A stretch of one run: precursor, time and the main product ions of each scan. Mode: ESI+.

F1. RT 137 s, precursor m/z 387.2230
strong (>30%): 387.227 130.099
medium (5-30%): 258.170 244.150 241.150 241.104 240.157 227.123 215.159 209.115 195.095 175.135 167.096 147.128 147.093 129.109 129.081 110.083

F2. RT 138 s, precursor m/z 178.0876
strong (>30%): 134.082 114.065 96.054
medium (5-30%): 158.983 150.119 142.059 136.057 115.068 107.081 107.065 97.056 97.037
weak (<5%): 135.087 118.951

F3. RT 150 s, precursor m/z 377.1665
strong (>30%): 245.099 217.102 182.061 133.071 102.064
medium (5-30%): 244.117 227.090 218.102 200.078 199.089 181.077 171.091 155.097 154.065 144.081 139.064 130.064 116.046

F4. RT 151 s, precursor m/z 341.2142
strong (>30%): 244.152
medium (5-30%): 341.211 245.156 227.125 215.137 195.092 172.119 158.107 156.094 147.089 130.063 110.082
weak (<5%): 225.124 209.108 173.069 165.072 146.071 98.070

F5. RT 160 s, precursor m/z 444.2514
strong (>30%): 444.250 204.152 129.114
medium (5-30%): 427.236 315.191 262.154 260.151 227.086 213.108 195.097 186.139 170.060 168.124 167.099 152.068 147.125 130.097 129.078

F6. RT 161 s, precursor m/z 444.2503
strong (>30%): 444.251 204.152 195.094 147.128 129.113
medium (5-30%): 426.244 343.195 315.199 312.997 291.083 241.104 223.095 213.111 187.085 186.141 171.096 131.115 130.096

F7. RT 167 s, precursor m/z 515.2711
strong (>30%): 515.271 311.176
medium (5-30%): 387.220 386.224 351.173 344.199 312.173 294.149 283.181 212.123 197.116 172.087 171.090 170.061 155.060 152.099 130.063 115.096

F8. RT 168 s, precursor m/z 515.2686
strong (>30%): 515.270
medium (5-30%): 480.228 387.232 386.221 351.177 317.116 311.175 294.149 279.067 269.149 218.071 212.122 205.093 185.111 156.065 155.064 115.097 112.098

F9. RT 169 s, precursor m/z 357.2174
strong (>30%): 187.125 155.098
medium (5-30%): 340.203 272.121 265.069 260.033 244.154 227.179 185.143 182.106 175.130 156.109 129.115 127.095 116.081 115.098 112.061 98.089

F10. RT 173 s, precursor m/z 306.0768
strong (>30%): 112.062
medium (5-30%): 214.123 204.964 179.081 178.075 177.100 135.071 129.112 113.065
weak (<5%): 225.118 197.072 190.976 184.011 183.116 137.081 129.075 112.113 98.993

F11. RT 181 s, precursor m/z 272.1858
strong (>30%): 211.128
medium (5-30%): 272.186 270.174 212.128 209.117 193.119 183.131 169.149 165.116 164.136 157.075 143.005 141.077 120.092 116.081 113.043 112.100 99.016

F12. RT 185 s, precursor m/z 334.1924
strong (>30%): 159.126
medium (5-30%): 247.150 217.106 214.156 201.107 187.093 182.060 160.136 160.122 159.092 150.079 149.078 148.075 130.101 130.063 126.140 121.072 114.106

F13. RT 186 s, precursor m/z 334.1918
strong (>30%): 159.128
medium (5-30%): 217.099 213.137 187.125 149.071 130.063 125.057 114.101 106.062 105.041
weak (<5%): 219.060 207.132 202.119 189.115 161.137 160.094 148.082 96.088

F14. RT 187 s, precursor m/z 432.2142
strong (>30%): 189.105
medium (5-30%): 328.186 302.176 231.120 226.137 204.120 190.105 173.070 171.094 145.072
weak (<5%): 387.240 369.211 361.204 286.175 244.116 182.114 155.094 127.076

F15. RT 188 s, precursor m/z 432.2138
strong (>30%): 189.105
medium (5-30%): 387.235 231.120 190.103 173.072 145.070 127.095
weak (<5%): 370.202 369.225 260.137 244.120 240.123 199.088 181.114 141.112 129.107 124.965 112.062

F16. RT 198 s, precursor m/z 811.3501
strong (>30%): 325.142 226.177 163.072 145.063
medium (5-30%): 623.093 622.076 578.065 503.240 481.216 468.269 352.130 326.140 301.156 289.118 219.117 146.063 127.053 109.041

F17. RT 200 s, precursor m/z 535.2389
strong (>30%): 259.116 241.105 231.119 195.095
medium (5-30%): 417.176 388.170 370.166 352.147 324.154 277.130 260.119 242.117 213.107 186.099 167.096 148.072 129.108 102.064

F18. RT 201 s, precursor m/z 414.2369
strong (>30%): 414.243 301.181 244.151 189.103 143.095 127.099
medium (5-30%): 269.150 226.176 226.138 214.152 175.136 172.095 171.096 169.115 158.107 155.095 147.091 130.063

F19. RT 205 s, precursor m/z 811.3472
strong (>30%): 325.144 163.074 145.064 127.055
medium (5-30%): 769.797 746.770 535.258 472.757 407.207 326.152 289.116 271.112 226.171 225.117 189.038 187.126 163.122 142.102

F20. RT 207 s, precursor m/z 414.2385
strong (>30%): 414.244 301.184 286.164 244.151 195.095 189.106 175.137 171.096 169.111 158.106 155.097 116.081 112.097
medium (5-30%): 309.188 269.154 143.098 141.111 129.081

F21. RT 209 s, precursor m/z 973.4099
strong (>30%): 325.143 163.078 145.063
medium (5-30%): 654.639 535.236 327.149 326.146 290.125 289.114 182.082 166.080 127.056
weak (<5%): 709.096 696.109 676.125 581.241 580.327 164.074

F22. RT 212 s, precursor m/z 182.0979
strong (>30%): 136.089 123.054 119.060 95.059
medium (5-30%): 156.102 147.060 137.089 135.080 124.061 120.063 118.078 117.066 116.964 107.060 103.063 102.061 100.942
weak (<5%): 97.086

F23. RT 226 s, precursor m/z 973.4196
strong (>30%): 325.144 163.076 145.066
medium (5-30%): 851.356 762.612 585.978 452.247 326.138 307.138 289.118 282.161 271.108 226.173 219.090 164.077 127.075 127.050 120.863

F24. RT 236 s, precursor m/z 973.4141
strong (>30%): 325.145 163.076 145.063
medium (5-30%): 827.115 529.992 375.240 344.207 326.147 294.703 289.124 289.040 248.104 247.102 213.138 181.090 164.079 127.080 127.051

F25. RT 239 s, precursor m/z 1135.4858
strong (>30%): 325.145 163.075 145.063
medium (5-30%): 851.356 685.329 603.033 559.174 489.303 487.212 332.111 326.151 289.118 235.117 226.175 164.083
weak (<5%): 227.191 127.048 115.006

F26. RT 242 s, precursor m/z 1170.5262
strong (>30%): 325.144 163.075 145.061
medium (5-30%): 488.221 487.213 326.151 289.120
weak (<5%): 972.486 845.907 837.185 622.076 494.220 393.228 327.143 309.023 208.030 181.085 164.084

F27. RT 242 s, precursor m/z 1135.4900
strong (>30%): 325.142 163.078
medium (5-30%): 487.220 426.094 328.185 327.155 326.145 289.113 231.098 226.183 146.067 145.061 127.050
weak (<5%): 1086.465 739.445 612.238 186.031 128.057

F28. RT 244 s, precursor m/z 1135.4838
strong (>30%): 325.144 163.075
medium (5-30%): 487.208 326.153 289.118 145.061
weak (<5%): 893.545 674.502 451.176 357.237 357.210 290.131 266.088 219.123 218.111 181.085 164.082 127.048

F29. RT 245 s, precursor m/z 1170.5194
strong (>30%): 325.145
medium (5-30%): 488.212 487.213 327.147 326.146 163.074 145.061
weak (<5%): 957.229 540.291 428.086 422.178 364.146 327.192 324.976 289.115 243.048 164.076 115.052

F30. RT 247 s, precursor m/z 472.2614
strong (>30%): 472.259
medium (5-30%): 343.204 286.177 268.165 251.135 240.170 209.111 207.143 205.108 189.102 187.125 187.093 181.115 170.059 148.072 127.100 115.094 102.068

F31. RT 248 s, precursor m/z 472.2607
strong (>30%): 472.263
medium (5-30%): 344.195 343.207 286.184 268.164 251.139 240.164 209.109 208.125 206.110 187.128 187.090 181.113 170.058 159.089 152.094 148.071 140.098

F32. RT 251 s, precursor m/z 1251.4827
strong (>30%): 325.143
medium (5-30%): 487.211 326.144 163.076 145.063
weak (<5%): 723.271 664.839 649.328 649.272 638.320 565.818 327.156 289.111 165.077

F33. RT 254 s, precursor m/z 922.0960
strong (>30%): 922.095 430.905 325.144
medium (5-30%): 416.893 350.926 332.918 332.131 196.980 145.060
weak (<5%): 678.032 488.219 451.771 451.184 448.909 326.153 315.090 163.079 127.052

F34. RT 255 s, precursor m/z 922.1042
strong (>30%): 922.095
medium (5-30%): 487.218 448.924 430.904 351.008 350.936 326.156 325.149 234.945 196.980 163.075 98.991
weak (<5%): 433.213 391.226 388.266 294.970 261.064 145.054

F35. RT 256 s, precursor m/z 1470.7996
strong (>30%): 588.931 490.937 392.955 294.966 196.979
medium (5-30%): 1078.870 980.854 884.885 882.885 784.899 688.927 686.904 492.942 153.055
weak (<5%): 979.690 822.758 687.180 394.956

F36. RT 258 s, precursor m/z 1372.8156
strong (>30%): 588.924 490.936 392.955 294.965 196.980
medium (5-30%): 882.891 784.895 688.930 686.916 492.939
weak (<5%): 1078.868 899.918 886.287 590.933 478.135 414.941 298.047 187.089

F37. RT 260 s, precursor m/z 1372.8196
strong (>30%): 588.930 490.936 392.955 294.965 196.977
medium (5-30%): 882.878 784.911 686.906 394.961 98.993
weak (<5%): 688.959 626.882 498.912 492.950 491.084 488.210 326.149 296.970

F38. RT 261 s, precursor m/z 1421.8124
strong (>30%): 588.923 490.937 392.949 294.964 196.980
medium (5-30%): 1078.874 980.873 882.885 784.895 739.822 686.908 641.851 198.981 98.991
weak (<5%): 1176.836 491.046 303.164 214.997

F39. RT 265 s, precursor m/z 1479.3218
strong (>30%): 490.937 392.953 294.968 196.979
medium (5-30%): 997.892 899.917 882.881 801.953 801.914 784.898 703.924 686.930 605.961 588.919 507.961 414.938 409.996 312.005

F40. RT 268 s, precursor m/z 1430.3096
strong (>30%): 392.952 294.965 196.980
medium (5-30%): 980.842 904.864 899.910 708.914 703.950 686.900 605.957 588.915 507.970 490.937 414.933 409.974 381.076 218.961 98.994

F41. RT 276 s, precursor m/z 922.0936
strong (>30%): 922.097 430.902
medium (5-30%): 627.964 448.920 432.914 365.896 350.928 332.920 196.976
weak (<5%): 805.344 531.994 434.740 431.064 336.664 286.208 234.950 163.070 98.990

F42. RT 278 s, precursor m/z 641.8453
strong (>30%): 365.893 348.892 347.881 285.920
medium (5-30%): 445.868 443.876 416.912 366.896 363.896 350.891 336.940 270.908 268.921 267.912 250.903 250.032 249.905 218.958

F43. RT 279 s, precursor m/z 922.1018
strong (>30%): 922.096 430.898 350.929
medium (5-30%): 449.077 445.871 434.011 416.917 368.950 270.956
weak (<5%): 448.921 387.745 368.220 332.922 325.156 286.170 284.050 238.084 218.965

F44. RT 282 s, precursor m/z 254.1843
strong (>30%): 195.131 167.135
medium (5-30%): 254.186 196.132 194.148 127.051 125.084
weak (<5%): 237.166 193.120 168.142 166.150 153.075 122.109 112.094 99.073 99.007 98.085 98.067

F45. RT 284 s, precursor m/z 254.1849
strong (>30%): 195.132 194.148 167.134
medium (5-30%): 254.184 220.125 196.133 166.148 125.083 98.068
weak (<5%): 237.157 212.159 190.987 168.140 155.095 127.047 126.082 122.108 97.087

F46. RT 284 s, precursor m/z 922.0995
strong (>30%): 922.100
medium (5-30%): 445.870 430.903 380.754 365.898 350.933 332.917 234.940
weak (<5%): 528.877 526.171 436.885 433.934 413.241 342.702 333.209 326.154 250.051 196.986

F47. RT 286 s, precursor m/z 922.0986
strong (>30%): 922.100
medium (5-30%): 629.360 543.865 528.905 445.866 430.912 416.911 368.160 365.889 350.930 332.927 325.140 317.159 316.955 268.124 243.044 163.119 163.075

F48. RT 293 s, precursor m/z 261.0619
strong (>30%): 195.131 130.062
medium (5-30%): 256.964 243.139 196.141 177.126 168.143 167.134 151.069 143.090 139.101 139.061 138.069 129.114 122.103 117.014 109.043 99.054

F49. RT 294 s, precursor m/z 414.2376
strong (>30%): 414.234 244.152 171.093 169.115 120.977
medium (5-30%): 318.923 311.204 301.176 256.963 255.169 254.968 198.139 190.980 187.091 155.097 143.096 141.115 127.098

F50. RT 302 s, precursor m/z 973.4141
strong (>30%): 325.143 163.075 145.066
medium (5-30%): 528.845 506.180 477.077 348.136 326.152 306.068 289.120 243.046 238.868 185.056 181.088 165.078 164.141 143.099
weak (<5%): 437.015

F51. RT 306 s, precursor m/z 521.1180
strong (>30%): 109.040 98.992
medium (5-30%): 367.822 315.933 271.139 267.152 261.057 243.130 243.053 240.933 228.194 225.039 197.110 196.982 128.053 127.049 117.008 109.071

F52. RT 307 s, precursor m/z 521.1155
strong (>30%): 225.038 109.039 98.994
medium (5-30%): 358.209 283.041 260.165 243.046 223.095 207.030 183.024 150.105 145.063 130.121 127.047 124.029 120.972 117.005 109.102

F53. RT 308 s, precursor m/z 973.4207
strong (>30%): 325.145 163.076
medium (5-30%): 503.050 487.218 326.154 289.120 283.042 145.063
weak (<5%): 581.103 581.068 574.037 424.735 204.107 182.087 146.064 127.049 121.046 97.037

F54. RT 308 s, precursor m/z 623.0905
strong (>30%): 623.091 558.069 540.057 478.035
medium (5-30%): 541.061 476.038 458.028 456.030 416.013 414.019 394.008 351.994 331.984 290.957 289.972 287.975
weak (<5%): 479.032 291.965

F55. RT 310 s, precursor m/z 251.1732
strong (>30%): 251.173 178.152 110.081
medium (5-30%): 249.167 236.980 224.179 223.178 206.152 195.133 183.932 179.153 177.098 167.130 166.075 140.084 135.073 130.101 96.070

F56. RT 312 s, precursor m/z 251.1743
strong (>30%): 251.174 178.152 110.082
medium (5-30%): 234.144 233.163 224.180 223.176 205.159 195.131 193.085 179.160 176.087 171.130 166.077 151.097 120.091 111.086
weak (<5%): 235.147

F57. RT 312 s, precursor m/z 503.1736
strong (>30%): 243.122 225.109 197.110
medium (5-30%): 305.028 283.045 244.118 241.148 241.103 229.942 226.114 191.018 189.105 181.071 165.083 163.076 127.050 112.064 94.933

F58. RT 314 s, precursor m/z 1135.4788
strong (>30%): 325.144
medium (5-30%): 487.214 163.076 145.062
weak (<5%): 1014.422 956.440 841.196 841.111 799.317 600.289 521.125 326.150 290.138 289.117 283.037 251.175 243.123 185.115

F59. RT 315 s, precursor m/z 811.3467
strong (>30%): 325.146 163.076 145.063 127.051
medium (5-30%): 677.268 596.732 327.157 289.113 261.065 109.038
weak (<5%): 543.340 471.692 393.861 274.120 273.058 259.020 255.046 164.084

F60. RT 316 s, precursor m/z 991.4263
strong (>30%): 325.142 163.076 145.064
medium (5-30%): 649.276 536.988 487.200 423.125 376.264 326.149 283.049 253.102 251.184 243.056 181.090 180.064 164.077 146.069 127.054

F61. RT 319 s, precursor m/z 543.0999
strong (>30%): 283.048
medium (5-30%): 400.200 348.990 335.027 292.949 289.150 285.065 272.098 265.032 253.038 251.178 247.009 229.002 226.132 196.129 185.109 185.061 174.104

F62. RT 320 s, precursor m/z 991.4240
strong (>30%): 325.146 163.075 145.063
medium (5-30%): 586.023 581.060 559.064 543.098 534.991 505.459 497.116 487.215 405.243 326.142 283.048 185.113 164.077 146.065 127.048

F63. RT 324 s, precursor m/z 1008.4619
strong (>30%): 325.141 163.074
medium (5-30%): 488.197 477.046 326.142 290.122 289.116 173.042 164.079 152.071 145.061 127.047
weak (<5%): 665.065 507.711 468.010 259.037 251.164 243.048

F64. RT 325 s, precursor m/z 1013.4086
strong (>30%): 1013.415
medium (5-30%): 588.207 481.013 394.036 328.966 327.148 326.152 325.144 290.168 289.123 243.120 195.022 174.047 173.035 164.078 146.068 145.064
weak (<5%): 828.721

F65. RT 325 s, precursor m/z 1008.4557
strong (>30%): 326.145 325.142 163.075
medium (5-30%): 652.287 565.099 487.212 404.064 366.971 289.128 283.044 261.053 243.051 225.034 195.026 164.079 146.066 145.064 127.048

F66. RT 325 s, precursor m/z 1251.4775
strong (>30%): 325.141
medium (5-30%): 572.186 549.169 488.223 487.209 327.145 326.154 289.115 243.045 225.029 219.153 173.039 163.075 145.066 145.047
weak (<5%): 1000.962 389.244 283.042

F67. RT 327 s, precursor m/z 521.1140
strong (>30%): 109.040 98.992
medium (5-30%): 361.185 349.165 342.967 314.132 292.127 276.024 243.046 225.036 214.127 207.020 198.984 198.104 134.048 127.100 127.048 121.077

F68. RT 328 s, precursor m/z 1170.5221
strong (>30%): 325.144 163.075
medium (5-30%): 643.066 488.212 487.210 345.067 326.152 289.116 271.122 261.065 207.025 145.066 127.053
weak (<5%): 559.051 361.205 347.135 313.054 253.095

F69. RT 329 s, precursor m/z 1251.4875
strong (>30%): 325.143
medium (5-30%): 651.294 649.270 488.202 487.215 327.144 326.147 173.035 163.076 145.059
weak (<5%): 1013.398 617.564 613.290 425.922 386.239 367.046 327.733 195.018

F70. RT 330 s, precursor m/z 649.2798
strong (>30%): 163.074 145.060
medium (5-30%): 548.297 469.822 366.205 362.116 356.188 325.144 303.109 292.086 283.036 279.094 279.058 218.143 213.107 129.073 127.052 115.045

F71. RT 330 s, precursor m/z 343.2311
strong (>30%): 98.994
medium (5-30%): 257.070 247.021 244.151 227.118 211.125 199.096 195.029 173.040 167.035 152.070 147.137 147.090 143.134 143.079 135.020 130.064 117.012

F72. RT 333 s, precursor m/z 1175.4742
strong (>30%): 1175.473 325.145
medium (5-30%): 856.204 807.098 688.088 650.289 597.414 543.089 539.363 489.261 489.226 487.220 326.141 173.033 163.077 147.072 145.069 97.044

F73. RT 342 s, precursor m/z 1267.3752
strong (>30%): 487.211 423.131 325.144 261.061
medium (5-30%): 845.257 748.267 747.267 650.285 649.281 585.201 521.114 488.217 424.132 326.148 289.118 225.037 163.075 145.061

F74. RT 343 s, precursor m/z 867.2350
strong (>30%): 347.128
medium (5-30%): 461.081 445.115 348.133
weak (<5%): 785.211 559.068 506.690 446.118 344.122 325.142 261.059 225.034 163.074 145.064 98.993

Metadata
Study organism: Colostethus panamansis
MS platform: maXis
Extract: ethyl acetate
Medium: R2A broth
Setting: dorsal skin
Data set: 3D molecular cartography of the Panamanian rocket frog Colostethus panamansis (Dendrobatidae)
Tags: Colostethus panamansis, 3D molecular cartography, skin-associated bacteria
